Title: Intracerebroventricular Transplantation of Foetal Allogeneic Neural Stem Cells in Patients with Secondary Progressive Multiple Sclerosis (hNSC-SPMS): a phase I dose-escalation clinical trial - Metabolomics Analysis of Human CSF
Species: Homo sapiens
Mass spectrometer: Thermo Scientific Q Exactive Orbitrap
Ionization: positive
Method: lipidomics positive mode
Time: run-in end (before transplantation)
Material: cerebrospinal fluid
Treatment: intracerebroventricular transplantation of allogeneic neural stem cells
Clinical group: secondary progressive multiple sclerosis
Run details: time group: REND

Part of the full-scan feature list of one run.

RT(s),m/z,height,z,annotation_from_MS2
24,644.9322,4.1e5,-,
24,191.0765,4.0e5,-,
24,578.9605,3.6e5,-,
24,726.9348,2.9e5,-,
24,500.9916,2.5e5,-,
24,286.8598,2.5e5,-,
24,265.0351,2.3e5,-,
26,263.0559,3.5e6,-,
28,575.1046,2.8e5,1,
29,453.1667,3.2e7,1,
29,437.1929,2.4e7,1,
29,473.2640,2.4e7,1,
29,415.2109,2.1e7,1,
29,867.3701,4.6e6,1,
29,432.2376,3.1e6,1,
29,851.3962,1.9e6,1,
29,281.1380,5.6e5,1,C15H21O5+
29,502.3157,4.5e5,1,
29,519.1961,3.3e5,-,
31,451.1639,5.8e5,1,
32,247.0037,1.1e6,-,
34,387.1925,1.2e7,1,
34,409.1745,7.1e6,1,
34,795.3594,1.2e6,1,
34,823.3777,8.7e5,1,
34,811.3333,6.7e5,1,
34,331.1300,4.3e5,-,
34,839.3517,4.2e5,1,
34,491.1775,4.0e5,1,
34,404.2192,3.5e5,1,
34,450.2010,2.5e5,1,
36,445.2456,6.7e6,1,
36,425.1483,3.6e6,1,
36,344.9841,7.0e5,-,
36,493.0126,7.0e5,1,
36,411.0096,6.9e5,1,
36,262.9815,4.0e5,-,
36,575.0156,3.6e5,1,
36,508.9898,2.9e5,-,
36,657.0181,2.3e5,-,
36,426.9868,2.3e5,1,
37,329.0066,1.4e6,1,
38,413.0725,3.2e5,1,
38,339.0538,2.9e5,1,
39,376.2590,1.2e6,1,
39,398.2410,1.1e6,1,
39,434.3121,1.1e6,1,
39,393.2855,6.7e5,1,
39,463.3637,2.9e5,1,
41,263.0558,2.8e6,-,
41,285.0378,4.2e5,-,
41,264.0549,3.6e5,-,
41,323.0644,3.0e5,1,
41,265.0528,2.6e5,-,
41,309.2057,2.4e5,-,
46,223.0634,1.7e7,-,
46,337.0744,1.6e7,1,
46,297.0821,6.9e6,-,
46,299.0614,4.3e6,-,
46,225.0427,3.7e6,1,
46,353.0484,2.3e6,1,
46,224.0625,2.2e6,1,
46,315.0926,1.9e6,-,
46,225.0601,1.8e6,1,
46,341.1082,1.5e6,1,
46,227.0218,1.4e6,-,
46,283.1209,1.4e6,-,
46,281.0506,1.4e6,-,
46,298.0813,1.3e6,-,
46,248.0586,1.1e6,-,
46,332.1191,9.7e5,-,
46,299.0787,9.0e5,1,
46,250.0378,8.9e5,-,
46,300.0605,8.8e5,-,
46,264.0899,8.1e5,-,
46,322.0773,7.8e5,1,
46,229.0012,7.8e5,-,
46,285.1001,6.3e5,-,
46,301.0580,5.9e5,-,
46,252.0171,5.2e5,-,
46,226.0419,5.0e5,-,
46,287.0794,3.8e5,-,
46,269.0688,3.4e5,-,
46,316.0919,3.4e5,-,
46,359.0562,3.3e5,-,
46,267.0896,3.3e5,-,
46,207.0316,3.2e5,-,
46,317.0894,2.5e5,-,
46,282.0502,2.4e5,-,
46,283.0302,2.3e5,-,
48,415.2109,2.3e7,1,
48,453.1668,1.2e7,1,
48,437.1929,9.1e6,1,
48,432.2376,3.8e6,1,
48,867.3702,1.7e6,1,
48,851.3963,9.6e5,1,
48,502.3158,8.2e5,1,
48,281.1380,7.8e5,1,
48,295.1173,2.2e5,-,
50,473.2641,2.9e7,1,
50,460.2688,1.1e6,1,
50,397.2007,3.0e5,1,
55,165.0508,1.1e6,1,
55,225.1081,5.5e5,-,
55,142.0349,2.5e5,-,
57,181.0284,3.8e5,-,
59,387.1926,1.1e7,1,
59,445.2457,8.8e6,1,
59,409.1745,3.2e6,1,
59,425.1484,2.3e6,1,
59,795.3596,8.5e5,1,
59,811.3335,4.3e5,1,
59,331.1302,3.9e5,1,
59,404.2193,3.4e5,1,
59,474.2966,2.6e5,1,
66,309.2058,3.1e5,1,
70,353.0485,8.5e5,1,
72,337.0746,6.6e6,1,
72,315.0926,2.2e6,-,
72,316.0920,3.8e5,-,
72,397.0830,2.8e5,1,
72,317.0893,2.7e5,-,
72,333.1185,2.3e5,-,
73,223.0634,5.1e7,1,
73,297.0821,4.6e7,1,
73,389.1112,2.7e7,1,
73,299.0614,2.6e7,-,
73,411.0931,2.4e7,1,
73,371.1008,2.4e7,1,
73,281.0506,1.3e7,-,
73,225.0427,1.2e7,-,
73,341.1083,8.9e6,1,
73,355.0694,6.8e6,1,
73,224.0624,6.5e6,1,
73,209.1022,6.0e6,1,
73,427.0671,5.3e6,1,
73,322.0773,5.1e6,-,
73,300.0608,5.0e6,-,
73,227.0218,4.4e6,-,
73,248.0586,3.7e6,-,
73,283.1209,3.7e6,-,
73,301.0580,3.5e6,-,
73,149.0447,3.4e6,1,
73,167.0553,3.1e6,1,
73,250.0378,2.6e6,-,
73,229.0012,2.4e6,-,
73,211.0814,2.4e6,1,
73,282.0496,2.1e6,-,
73,190.0712,2.1e6,-,
73,151.0240,1.8e6,-,
73,191.0916,1.8e6,-,
73,283.0474,1.7e6,-,
73,264.0899,1.7e6,-,
73,285.1001,1.7e6,-,
73,226.0419,1.6e6,1,
73,252.0171,1.5e6,-,
73,207.0314,1.4e6,-,
73,169.0345,1.3e6,-,
73,283.0302,1.3e6,-,
73,192.0505,1.2e6,-,
73,406.1378,1.2e6,1,
73,227.0394,1.2e6,-,
73,287.0794,1.1e6,-,
73,323.0765,1.1e6,-,
73,332.1191,9.9e5,-,
73,269.0689,9.2e5,-,
73,251.1490,8.6e5,-,
73,434.1691,8.3e5,1,
73,267.0896,7.7e5,-,
73,415.1268,6.6e5,1,
73,324.0739,6.5e5,1,
73,338.1085,6.4e5,-,
73,289.0587,6.3e5,-,
73,210.1017,5.7e5,-,
73,271.0481,5.6e5,-,
73,228.0209,5.5e5,-,
73,193.0710,5.1e5,-,
73,229.0188,4.8e5,-,
73,249.0574,4.5e5,-,
73,302.0569,4.3e5,-,
73,359.1188,4.2e5,1,
73,433.0753,4.2e5,1,
73,284.1207,4.1e5,-,
73,266.0691,4.1e5,-,
73,250.0554,3.6e5,-,
73,285.1172,3.6e5,-,
73,471.1019,3.5e5,1,
73,230.0004,3.4e5,-,
73,150.0443,3.3e5,-,
73,420.1535,3.2e5,1,
73,285.0094,3.2e5,-,
73,168.0548,3.2e5,-,
73,393.1044,3.2e5,-,
73,251.0366,3.1e5,-,
73,268.9780,3.1e5,-,
73,186.0793,3.1e5,-,
73,415.0867,2.9e5,-,
73,171.0138,2.9e5,-,
73,174.0400,2.9e5,-,
73,252.0346,2.8e5,-,
